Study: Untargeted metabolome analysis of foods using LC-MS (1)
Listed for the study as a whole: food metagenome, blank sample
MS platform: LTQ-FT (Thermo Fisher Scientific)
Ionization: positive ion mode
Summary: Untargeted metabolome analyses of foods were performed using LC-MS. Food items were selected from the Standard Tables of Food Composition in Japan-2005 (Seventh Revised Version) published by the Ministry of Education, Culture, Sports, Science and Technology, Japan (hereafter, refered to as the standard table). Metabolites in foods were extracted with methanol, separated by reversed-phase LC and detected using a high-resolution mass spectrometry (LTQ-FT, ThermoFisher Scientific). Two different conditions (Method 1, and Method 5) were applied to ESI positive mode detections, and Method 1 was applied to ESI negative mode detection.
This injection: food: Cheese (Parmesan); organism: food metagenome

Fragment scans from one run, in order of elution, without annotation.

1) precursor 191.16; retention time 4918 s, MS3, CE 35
Mass	Intensity
163.1115	14
149.0975	62
135.0960	100
120.9874	40
109.0127	25
107.0873	9
97.1444	4
94.9743	19
93.0007	4
80.9821	4

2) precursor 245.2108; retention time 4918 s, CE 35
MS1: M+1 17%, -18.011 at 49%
Mass	Intensity
227.8043	10
227.0386	100
217.1582	14
216.0443	5
208.8773	10
189.0446	5
160.1248	16
85.9183	7

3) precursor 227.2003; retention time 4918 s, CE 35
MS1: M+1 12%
Mass	Intensity
209.1102	100
191.0979	28
171.0644	5
157.0317	5
143.0874	5

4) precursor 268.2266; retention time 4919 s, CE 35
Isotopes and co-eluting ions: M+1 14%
Mass	Intensity
250.1798	100
239.9371	7
232.1930	32
226.9769	71
225.0779	13
222.0897	58
209.0390	16
205.1348	35
186.2142	5
151.0765	8

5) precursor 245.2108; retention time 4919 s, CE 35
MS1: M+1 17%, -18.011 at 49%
Mass	Intensity
228.0916	100
218.0798	4
209.8389	15
200.0722	29
132.0760	4

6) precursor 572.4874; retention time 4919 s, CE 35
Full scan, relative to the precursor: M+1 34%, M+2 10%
Mass	Intensity
439.3988	100
412.3782	9
411.3608	35
384.4553	13
383.3630	31
356.3212	9
355.3411	21
328.3752	21
327.2967	78
300.3591	6
299.3441	21
283.2887	6

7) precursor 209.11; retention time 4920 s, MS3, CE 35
Mass	Intensity
191.1851	100
149.0719	5
135.0287	8

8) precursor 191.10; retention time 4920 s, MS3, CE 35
Mass	Intensity
163.0675	14
149.0217	67
134.9728	100
121.0299	45
108.9466	38
106.9689	20
97.1379	7
94.9457	21
93.0861	4

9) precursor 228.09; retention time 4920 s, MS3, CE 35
Mass	Intensity
209.9041	26
200.2416	100
192.2242	57
100.0260	12

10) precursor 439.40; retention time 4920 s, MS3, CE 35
Mass	Intensity
239.0605	42
211.0187	53
183.1053	4
155.1170	100
128.5161	6

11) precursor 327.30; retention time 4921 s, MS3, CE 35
Mass	Intensity
154.9295	100
136.9773	9
126.9416	19
99.1320	81
98.4108	9
94.8169	12

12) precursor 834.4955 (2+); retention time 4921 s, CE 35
Mass	Intensity
1479.7579	11
1396.7238	34
1395.7865	49
1283.8254	7
1275.6935	7
1274.7029	9
1207.6560	6
1135.6866	6
1124.5704	7
1123.5911	20
1105.3995	6
1004.0288	5
816.5551	17
813.0207	8
790.8455	8
741.2131	67
740.5208	100
728.4741	8
704.8264	5
699.7985	7
698.5443	38
637.3826	8
605.1156	8
604.3951	35
562.4843	16
553.4149	8
468.9828	6
468.3663	24

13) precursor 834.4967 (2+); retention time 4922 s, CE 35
Mass	Intensity
1480.0328	8
1395.8080	81
1377.7045	9
1283.9403	9
1274.7103	12
1207.7188	25
1123.7289	22
1027.4375	4
1002.5615	9
935.5137	5
816.3216	4
741.2045	14
740.4826	100
728.5453	5
698.3972	29
680.1868	5
604.4728	29
562.3171	6
553.4552	8
542.5618	5
536.4765	6
468.3554	10
451.3387	5

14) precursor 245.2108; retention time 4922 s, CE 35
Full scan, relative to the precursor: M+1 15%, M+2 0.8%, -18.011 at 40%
Mass	Intensity
228.0260	100
217.8631	7
199.9909	49
156.1595	10
132.1660	6

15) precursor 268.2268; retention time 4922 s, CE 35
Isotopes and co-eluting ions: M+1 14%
Mass	Intensity
258.8931	15
253.1553	13
251.2113	85
250.2939	100
240.2987	46
237.0209	6
232.1385	7
226.7424	58
222.0333	37
219.9816	15
215.1296	23
213.2146	14
195.8230	22
182.0886	18
169.9678	17
164.2020	17
139.0549	14
124.0080	9
106.0030	9
99.9424	9
96.0767	9

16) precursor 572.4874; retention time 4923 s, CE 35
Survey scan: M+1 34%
Mass	Intensity
440.4263	55
439.4032	100
412.3903	15
411.3794	31
384.3979	15
383.3436	39
356.4263	9
355.3360	14
328.3077	30
327.2756	69
300.3603	6
299.2941	17

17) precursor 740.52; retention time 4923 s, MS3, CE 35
Mass	Intensity
604.4301	100
545.6599	77
497.0186	32
468.4095	66

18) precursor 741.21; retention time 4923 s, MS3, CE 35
Mass	Intensity
713.1870	6
700.1938	29
699.5241	34
678.5923	13
654.4064	19
616.9343	6
612.9830	11
611.4650	4
605.0811	36
604.2963	100
587.6335	40
540.4774	5
536.3102	20
535.2698	16
510.0776	24
356.9039	21

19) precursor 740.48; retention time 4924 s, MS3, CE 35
Mass	Intensity
699.7352	60
691.6217	42
678.5327	26
611.3893	26
604.4592	100
582.3743	29
474.4673	21
468.4970	24
434.3065	17
394.6569	25

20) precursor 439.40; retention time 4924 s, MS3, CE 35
Mass	Intensity
239.1101	31
221.5301	25
210.9434	100
193.2781	24
183.1839	39
154.8215	44
151.5287	14
137.0764	15

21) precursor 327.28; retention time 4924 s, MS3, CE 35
Mass	Intensity
154.9144	100
95.1384	77

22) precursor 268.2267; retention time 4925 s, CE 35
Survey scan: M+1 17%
Mass	Intensity
253.1595	8
251.2393	84
250.2366	75
245.0196	8
227.2002	20
226.0592	6
223.0274	16
222.0719	100
204.1905	17
196.0046	8
158.8778	10
136.0278	9
110.9276	8
94.9366	13

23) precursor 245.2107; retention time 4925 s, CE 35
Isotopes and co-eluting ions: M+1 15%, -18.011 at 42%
Mass	Intensity
228.0171	100
200.0572	60
156.1460	8

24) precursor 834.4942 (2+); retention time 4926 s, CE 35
Mass	Intensity
1480.8376	4
1479.8146	6
1396.7096	26
1395.7300	45
1283.7321	5
1274.8094	6
1207.7312	15
1124.5903	8
1123.5619	20
935.5589	5
741.6971	4
740.6555	100
728.4511	7
698.5363	29
689.7855	16
604.5456	24
562.3715	6
468.3445	10
385.1280	4

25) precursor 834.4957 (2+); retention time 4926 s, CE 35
Mass	Intensity
1668.6198	7
1479.3690	15
1396.8824	8
1395.7357	100
1308.7029	8
1283.7919	10
1274.6240	14
1207.6707	15
1151.4429	7
1123.7427	21
935.7058	15
934.9100	7
899.4449	10
846.4432	9
798.7498	6
740.4808	78
728.4614	6
716.6844	6
711.3206	7
698.4103	14
689.8383	6
623.9948	12
604.4780	54
587.8619	12
576.5968	9
562.4641	6
538.5482	13
468.4590	13

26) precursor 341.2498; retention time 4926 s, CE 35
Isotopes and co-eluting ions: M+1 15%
Mass	Intensity
323.2314	100

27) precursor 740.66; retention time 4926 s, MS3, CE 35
Mass	Intensity
712.8898	76
604.3753	100
524.6011	18

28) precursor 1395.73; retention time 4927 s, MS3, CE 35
Mass	Intensity
1378.7130	34
1361.5784	32
1359.3412	33
1342.0452	93
1207.7224	66
1138.8105	24
1011.5189	43
890.7952	41
866.5516	18
846.4934	45
837.6138	45
796.5453	23
720.3094	100
623.3637	29
599.9481	29
554.4434	22

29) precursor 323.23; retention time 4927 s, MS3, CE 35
Mass	Intensity
305.2637	100
299.4380	9
287.3819	10
280.8756	13
277.0561	23
267.2234	7
263.0844	8
247.2419	55
245.2773	31
243.3597	7
241.3080	9
225.1841	13
223.3402	9
217.3587	12
213.1884	12
211.1821	14
197.2708	15
183.0777	24
179.0416	14
171.2854	11
168.9326	7
166.8891	15
163.1241	17
154.9919	11
149.2857	8
143.0874	10
120.9670	8
107.0612	12

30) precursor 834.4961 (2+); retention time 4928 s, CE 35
Mass	Intensity
1479.8851	7
1395.8680	53
1377.9022	5
1283.4919	7
1274.9357	14
1207.6112	14
1123.4235	19
1086.5261	5
1002.4992	9
935.6326	7
740.5126	100
698.4778	20
689.5622	13
644.5006	4
604.3788	58
587.4730	7
562.5754	7
385.2087	4
